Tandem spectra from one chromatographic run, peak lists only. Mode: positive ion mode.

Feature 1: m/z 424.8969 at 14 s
80.9448 14
96.9185 11
98.9197 22
112.8974 12
114.8925 15
120.9639 9
158.9586 12
191.0407 38
218.9276 15
220.9279 9
226.9589 11
232.8978 11
288.9269 11
302.8407 10
329.9995 9
381.0247 100
390.9894 12
409.0071 9

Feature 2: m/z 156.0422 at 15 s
96.9250 8
110.0543 8
110.0700 23
133.9680 9
156.0422 100

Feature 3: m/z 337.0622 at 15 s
132.0004 2
138.0513 2
146.0191 3
160.0334 1
164.0304 1
175.0438 2
178.0067 2
182.0419 1
203.0764 6
204.0237 14
205.0307 2
217.0572 3
221.0899 1
233.0511 3
247.0646 2
279.0571 12
293.0726 1
337.0627 100

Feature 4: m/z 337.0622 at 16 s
132.0026 3
134.0162 1
138.0542 1
160.0348 2
175.0426 2
178.0083 3
203.0801 4
204.0249 13
211.0679 1
217.0529 1
221.0884 3
233.0548 2
247.0679 3
279.0574 14
280.0633 1
293.0762 1
319.0542 1
337.0624 100

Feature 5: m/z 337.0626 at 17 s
132.0038 4
146.0201 3
175.0456 2
189.0608 1
203.0772 7
204.0253 15
217.0581 4
221.0832 2
233.0528 4
234.0538 1
247.0689 3
261.0464 2
265.0637 1
275.0590 1
279.0561 8
280.0642 1
293.0670 1
337.0631 100

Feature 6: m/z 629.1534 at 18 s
315.0810 13
337.0626 100
338.0653 15
629.1556 8

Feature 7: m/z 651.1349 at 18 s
315.0818 100
316.0838 14
337.0602 3
359.0438 56
360.0442 6
651.1357 27

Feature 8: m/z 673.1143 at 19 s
151.9900 3
226.0035 4
253.0007 4
293.1042 3
309.0040 3
315.0812 61
316.0758 3
317.0832 6
331.0474 5
331.9958 3
333.0608 3
337.0628 55
338.0692 3
339.0410 4
359.0432 6
381.0299 21
382.0280 11
673.1152 100

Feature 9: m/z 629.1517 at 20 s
315.0799 10
337.0622 100
338.0653 11
629.1531 8

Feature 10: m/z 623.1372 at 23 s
269.0422 9
287.0551 17
287.9477 5
291.9432 6
305.0645 13
331.0469 100
332.0483 12
333.0540 6
349.0531 9
455.9835 6
475.9992 6
477.9823 8
540.0029 47
541.0018 6
558.0209 14
623.1365 42

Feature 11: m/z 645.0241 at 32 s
203.0504 60
219.0249 89
315.0858 47
353.0423 100
370.8497 34
378.9990 45
392.9828 47
525.9672 72
559.0477 49
562.9561 58
569.9990 40
577.3519 43
578.8183 51
588.5268 92
632.0141 32
643.2546 38

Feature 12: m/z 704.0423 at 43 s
135.0041 14
224.8828 7
367.9908 6
372.7805 6
420.7905 8
454.7633 7
460.8417 4
515.9880 8
538.0112 6
566.8666 7
608.0290 3
643.8865 6
643.9578 9
644.0119 100
645.0125 12

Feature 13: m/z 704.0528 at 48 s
330.8973 14
460.8337 4
510.7448 4
528.8562 5
537.4739 4
560.9428 5
582.6995 6
590.7120 4
638.3600 4
641.7408 5
643.9642 9
644.0115 100
645.0106 16
646.0352 7
647.0197 4
648.0214 4
678.4316 6
679.8466 6

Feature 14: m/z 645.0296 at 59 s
222.9208 100
280.9696 80
338.8250 52
342.9143 62
375.7500 72
400.8517 65
446.8620 70
530.3885 40
552.7966 55
583.9448 60
642.6571 57
643.0679 72

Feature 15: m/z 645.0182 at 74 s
212.0514 26
218.9695 26
409.2996 22
456.8689 31
488.8083 25
496.8708 22
507.8317 34
512.7183 30
514.8112 24
527.5364 53
550.8919 24
550.9485 40
558.8620 24
567.7769 39
575.8227 34
590.8836 25
596.7607 21
645.0140 100

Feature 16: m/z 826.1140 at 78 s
135.0058 6
146.0642 13
170.0578 7
188.0735 17
205.0950 23
249.0555 7
289.9395 9
478.9931 6
573.0746 7
610.8229 7
622.0283 100
623.0271 14
624.0206 7
644.0184 10
645.0341 7
737.3240 8
752.8344 7
797.9648 9

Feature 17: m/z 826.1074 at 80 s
188.0680 10
189.0737 5
205.0971 31
267.9404 5
417.0698 5
455.9817 6
542.9071 4
579.8468 4
622.0326 100
623.0250 12
624.0280 4
625.0396 3
684.9791 5
689.1622 4
695.9813 3
719.0063 4
772.9209 3

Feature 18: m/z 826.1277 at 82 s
188.0676 26
189.0776 9
205.0999 38
396.4686 7
540.0005 11
621.9587 5
622.0278 100
623.0277 17
624.0240 5
644.0145 5
648.7936 6
699.0315 5
718.8686 8
721.9464 5
740.7630 5
746.9418 5
755.5620 5
771.1967 6

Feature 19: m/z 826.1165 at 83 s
205.0967 44
249.0569 10
250.0680 5
411.9843 6
413.9277 4
525.0211 5
540.0023 4
542.9633 4
549.8033 6
558.0165 5
602.9523 6
622.0287 100
623.0255 14
627.4155 4
644.0778 5
650.9446 4
710.9080 4
772.8385 5

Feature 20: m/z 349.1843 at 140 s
158.9606 6
186.0576 10
186.9627 8
223.0938 9
299.0164 5
331.1088 13
349.1835 100

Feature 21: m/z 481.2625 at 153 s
233.0112 12
284.1325 10
294.0082 8
334.9031 7
347.0166 10
348.9815 10
356.8558 6
404.0928 10
404.8495 5
415.2071 13
423.1326 10
469.1785 13
481.2631 100

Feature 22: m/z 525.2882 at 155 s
131.1123 9
155.0771 8
250.8657 10
278.0912 8
294.8804 10
368.8494 11
369.1689 7
422.0576 5
439.3497 8
439.9013 7
446.9425 5
478.8407 8
506.1354 6
525.2893 100

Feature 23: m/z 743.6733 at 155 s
83.0234 8
167.0389 9
351.1826 8
381.1905 9
383.1641 10
501.2731 13
504.7574 8
547.7208 8
562.8668 8
579.3051 8
645.1335 8
654.6271 8
680.3489 12
737.3425 9
738.3250 18
740.7065 12
741.2621 8
743.6788 100

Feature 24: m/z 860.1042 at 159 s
193.1210 9
219.1489 6
239.0521 9
239.0911 100
240.0908 15
241.0953 7
282.1803 10
450.8134 9
462.9305 7
577.6573 10
602.8265 6
639.7478 8
655.0629 6
666.9470 6
715.8909 7
745.7536 9
751.9555 8
816.9991 6

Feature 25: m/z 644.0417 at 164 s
314.9285 65
337.1682 60
337.7717 65
342.0117 44
373.0052 42
386.9173 88
392.8717 100
442.9156 52
451.3039 73
452.4483 79
476.8646 54
492.9075 56
518.1201 42
522.7946 50
537.8644 42
538.8572 69
557.0875 54
560.9919 98

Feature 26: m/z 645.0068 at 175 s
134.9251 51
254.9874 60
276.8730 44
290.7951 55
385.0800 56
389.1060 58
389.9874 44
431.3036 100
470.8957 44
484.7621 47
501.7342 44
532.9871 55
536.9499 49
545.5115 45
580.8152 44
586.7028 65
610.5464 73
637.0217 58

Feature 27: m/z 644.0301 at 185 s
192.1364 54
284.1011 94
303.9156 76
313.1521 78
315.1388 100
347.2577 70
470.7754 61
491.9158 63
526.5905 59
534.9525 70
555.4460 85
565.1379 80
567.1133 70
584.0117 59
600.1390 78
601.2036 74
602.0208 67
641.8486 76

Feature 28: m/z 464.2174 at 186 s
169.0265 8
180.0969 8
214.9281 8
231.1001 9
237.1025 8
269.1479 9
283.1493 11
297.1244 22
298.1286 11
299.1425 8
300.9211 10
316.1440 8
360.4468 10
360.9090 9
444.2710 8
447.2432 9
462.0203 8
464.2180 100

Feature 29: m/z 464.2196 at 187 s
180.1030 7
198.0356 12
210.1106 9
293.0457 10
295.0487 7
297.1231 24
315.1333 8
328.7629 9
332.9244 13
346.8966 8
388.0701 8
388.2609 9
401.4389 9
406.9244 9
429.2234 8
441.0049 7
446.2808 8
464.2198 100

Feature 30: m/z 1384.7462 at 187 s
138.0563 39
168.0667 33
204.0865 54
249.1632 22
274.0943 40
366.1379 100
368.1428 21
688.8568 23
875.4551 21
1321.8340 21
1333.1897 22
1359.1088 25
1364.9746 23
1371.3513 22
1375.5958 23
1377.7925 22
1380.5941 22
1382.9519 33

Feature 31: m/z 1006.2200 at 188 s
243.0807 12
552.9921 13
592.2301 10
623.3701 14
644.0084 100
645.0334 15
686.3603 9
718.8304 10
738.8393 13
796.0392 9
804.8346 10
815.7341 9
826.7146 11
864.1443 10
873.2802 12
947.4164 12
951.9760 9
998.9963 18

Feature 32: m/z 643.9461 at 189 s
121.1037 60
161.0198 83
219.1260 88
251.1555 100
262.9233 50
310.9288 64
317.1466 57
348.0608 79
382.7843 100
412.8285 76
416.8724 67
428.1261 64
442.0785 48
443.4648 76
460.4560 57
485.0939 74
583.2226 86
602.8303 43

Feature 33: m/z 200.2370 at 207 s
105.0680 19
128.0290 24
136.0463 27
137.0359 53
140.9409 19
145.0509 77
148.0588 18
151.9600 30
154.0578 18
167.0518 24
176.0441 25
178.0735 17
179.0600 46
179.1052 35
179.1268 17
182.9622 19
188.1278 19
200.2383 100

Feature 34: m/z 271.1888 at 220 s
125.0896 3
159.1145 5
178.0846 6
195.1427 8
226.9077 4
255.1588 8
256.2656 7
271.1893 100

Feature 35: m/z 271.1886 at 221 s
194.7648 20
210.9217 17
228.2394 13
252.2002 12
255.1577 11
256.2656 15
266.1223 15
266.9753 13
271.1874 100

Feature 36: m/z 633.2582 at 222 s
187.0894 25
212.1319 15
239.1227 11
271.1160 11
283.1712 11
296.2573 11
299.1410 55
300.1368 13
302.1203 10
408.7144 12
411.1530 12
445.2471 11
452.9660 10
459.3480 12
460.2046 10
558.2130 10
611.3180 11
633.2567 100

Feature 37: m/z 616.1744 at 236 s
99.9870 20
133.0873 15
135.0016 16
187.1203 21
229.9822 16
300.1581 15
331.9563 37
408.9067 18
455.9862 15
477.9870 22
498.1443 61
505.2538 15
540.0046 22
557.1587 17
558.1770 20
559.1527 22
610.8593 28
616.1796 100

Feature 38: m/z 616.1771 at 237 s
192.9343 8
294.1556 6
299.1429 15
300.9057 10
370.9202 8
383.8101 7
400.8035 6
426.9742 11
428.8091 11
437.2598 7
455.9840 7
497.1338 7
525.4527 7
540.0054 10
552.8979 7
584.9894 7
607.2112 8
616.1756 100

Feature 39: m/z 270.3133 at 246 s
103.9790 83
133.0836 78
159.9685 67
186.2158 35
192.9960 52
206.9303 100
236.1612 65
240.7788 50

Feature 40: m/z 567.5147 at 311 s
115.1124 11
131.0839 10
174.9936 10
205.0170 10
220.0306 12
223.0791 11
249.1415 10
254.8337 11
267.0931 9
282.2856 22
289.0486 9
299.3112 9
310.3146 12
314.7625 9
345.1302 9
442.3185 9
565.5627 25
567.5187 100

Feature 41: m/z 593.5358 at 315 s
149.1357 5
240.2199 5
263.2418 6
279.2359 6
355.3035 5
360.1537 4
406.3497 4
479.4531 4
481.3539 4
529.3032 4
538.4241 5
552.3062 4
574.2267 4
575.5176 21
576.5316 10
577.5342 7
591.3480 5
593.5355 100

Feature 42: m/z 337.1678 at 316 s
167.0365 7
170.9962 12
172.9917 6
174.9904 6
185.0136 15
189.0082 15
191.0025 8
199.0023 10
199.0260 6
203.0227 13
205.0102 7
213.0436 8
215.0266 6
225.0408 13
227.0553 6
239.0610 23
335.1562 12
337.1692 100

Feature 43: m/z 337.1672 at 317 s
154.9973 7
170.9948 21
174.9868 7
179.0375 9
184.9861 10
189.0032 18
191.0093 8
197.0078 8
203.0325 8
209.0091 9
225.0406 17
227.0522 10
235.1044 9
239.0624 11
281.0840 8
308.9021 8
335.1539 14
337.1694 100

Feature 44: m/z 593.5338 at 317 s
123.1189 8
162.9074 18
189.0171 11
249.0364 9
323.2445 8
383.7650 8
393.3232 8
401.2398 8
463.4348 9
525.3924 9
549.3101 11
557.3143 9
570.3198 8
575.4719 16
575.5125 21
576.5229 9
591.4354 11
593.5319 100

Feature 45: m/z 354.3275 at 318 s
77.0063 15
81.0742 14
95.0159 19
95.0832 24
99.0638 18
101.0398 38
109.1008 20
113.0753 12
114.0781 15
117.0743 17
129.0747 14
145.1063 12
245.2263 21
313.2898 39
314.2950 20
331.3069 100
332.3145 26
333.3033 16

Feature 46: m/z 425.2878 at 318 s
161.0959 6
185.0072 6
195.0635 12
228.9017 13
233.9241 11
338.1356 7
357.7986 9
363.2732 11
364.1055 7
378.6900 9
384.7470 10
385.1765 11
387.3372 8
405.2971 6
422.4123 7
423.2865 7
423.3522 9
425.2861 100

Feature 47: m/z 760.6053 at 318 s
87.1009 4
124.9969 8
184.0729 100
204.0906 4
265.1229 6
274.8198 3
292.1028 3
390.1529 6
390.3502 4
421.2773 4
436.2600 3
479.2937 4
546.0462 3
720.2798 4
758.4838 3
758.5846 5

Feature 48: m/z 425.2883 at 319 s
141.1684 9
181.0462 8
185.0666 16
214.0652 10
227.0594 13
239.2354 10
264.1384 11
320.2119 15
329.8084 16
367.1838 15
377.3430 9
380.7752 8
381.3353 9
405.3308 9
406.3429 11
423.2302 11
423.4631 16
425.2888 100

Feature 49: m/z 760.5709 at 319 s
101.0704 5
125.0002 4
184.0739 100
185.0738 7
190.8995 3
208.9160 4
273.1606 4
286.8161 4
290.8537 4
308.2943 5
379.9058 3
460.2820 4
550.6763 3
558.2224 4
694.0858 3
757.8318 3
758.4785 4
758.5765 11

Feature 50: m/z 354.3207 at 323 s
77.0022 9
85.0971 9
107.0494 10
113.0770 17
117.0728 16
128.0914 9
131.0887 20
135.0831 18
148.9603 11
166.0664 11
203.1788 10
215.1747 9
295.2906 10
305.8141 10
313.3044 42
331.3026 100
332.3091 12
354.3180 31

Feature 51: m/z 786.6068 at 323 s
184.0748 100
185.0814 20
274.0482 10
337.9474 10
383.2113 12
389.9758 11
487.0836 11
491.1174 11
513.6756 13
529.9440 9
608.9672 10
618.3472 12
696.9237 10
773.1463 10
782.5095 10
783.6506 10
784.5997 26
786.6118 61

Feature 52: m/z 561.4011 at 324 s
115.0536 53
219.0311 44
283.2800 43
289.2500 47
310.3070 55
312.2603 53
327.3339 52
424.7379 53
433.2980 49
477.2948 56
487.1804 45
493.2498 43
524.2906 43
525.2519 48
526.3474 57
541.3373 45
543.3369 52
559.1284 100

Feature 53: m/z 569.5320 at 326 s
77.0021 2
170.9986 2
219.0341 2
251.8922 2
282.2807 4
283.2820 2
299.2470 2
326.1661 2
401.1029 2
527.3083 2
535.3328 2
549.3674 2
551.5251 7
552.5298 3
566.5742 3
567.3147 3
567.3667 2
569.5309 100

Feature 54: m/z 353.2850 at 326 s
97.0998 12
117.0762 12
161.1012 11
181.1963 10
223.1725 10
286.0088 10
295.2954 12
301.2921 13
302.8265 11
313.2957 42
331.1738 15
331.3052 100
332.1752 15
332.3052 41
349.3246 16
350.1761 11
351.2373 11
353.2807 47

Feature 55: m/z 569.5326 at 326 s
81.0682 2
85.1011 2
117.0648 2
118.0729 2
225.0444 2
296.1406 2
310.9060 2
345.1582 2
383.0897 2
480.2786 2
517.4554 2
525.8638 2
551.5332 2
552.5384 2
553.5163 2
566.3713 2
567.3835 3
569.5316 100

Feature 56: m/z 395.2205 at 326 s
86.0956 25
132.1019 35
158.9935 21
173.0131 17
174.9909 25
189.0053 19
243.0831 18
313.1651 57
315.1594 14
331.1764 83
332.1898 16
333.1753 20
349.1869 100
350.1932 37
351.1919 43
367.2024 30
369.1971 25
372.2071 15

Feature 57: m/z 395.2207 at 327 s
86.0953 23
132.1028 50
170.9960 24
173.0092 27
175.0015 15
189.0072 17
195.0658 17
297.1197 18
311.1497 18
313.1666 34
331.1808 100
333.1869 20
349.1894 67
351.1851 19
367.2014 64
369.1974 19
371.1624 16
379.3202 24

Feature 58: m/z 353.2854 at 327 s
86.0490 10
117.0735 22
131.0857 29
135.0846 11
170.9927 10
173.0149 13
174.9837 10
215.0839 11
240.2235 11
285.2555 11
295.2773 38
311.2800 11
313.2963 25
327.1240 11
331.3053 100
332.3109 28
349.1797 12
351.1164 10

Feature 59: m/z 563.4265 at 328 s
135.1214 3
143.1006 4
237.1127 4
247.1612 4
252.9048 4
281.1714 4
310.3088 5
327.3353 8
339.2519 71
340.2567 12
357.1588 4
486.1252 3
549.4758 4
560.1295 10
560.5121 3
561.4129 28
561.5237 4
563.4274 100

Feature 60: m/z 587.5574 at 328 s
126.0558 55
179.0335 52
211.1411 52
269.0526 52
284.8033 66
327.2253 53
336.1508 63
354.1901 61
362.2442 77
363.1671 53
433.2719 53
487.4416 53
549.3081 58
554.1097 58
566.3696 56
574.4765 65
585.0248 58
585.4090 100

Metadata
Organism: Homo sapiens
MS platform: maXis
Preparation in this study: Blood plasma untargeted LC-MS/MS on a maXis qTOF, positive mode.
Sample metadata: method: LC-MS/MS positive mode maXis; material: blood plasma; time: 060 min after dosing; treatment: probe drugs (omeprazole, dextromethorphan, caffeine, midazolam); clinical group: before antibiotics
Dataset: INN - Drug Metabolism Blood
MassIVE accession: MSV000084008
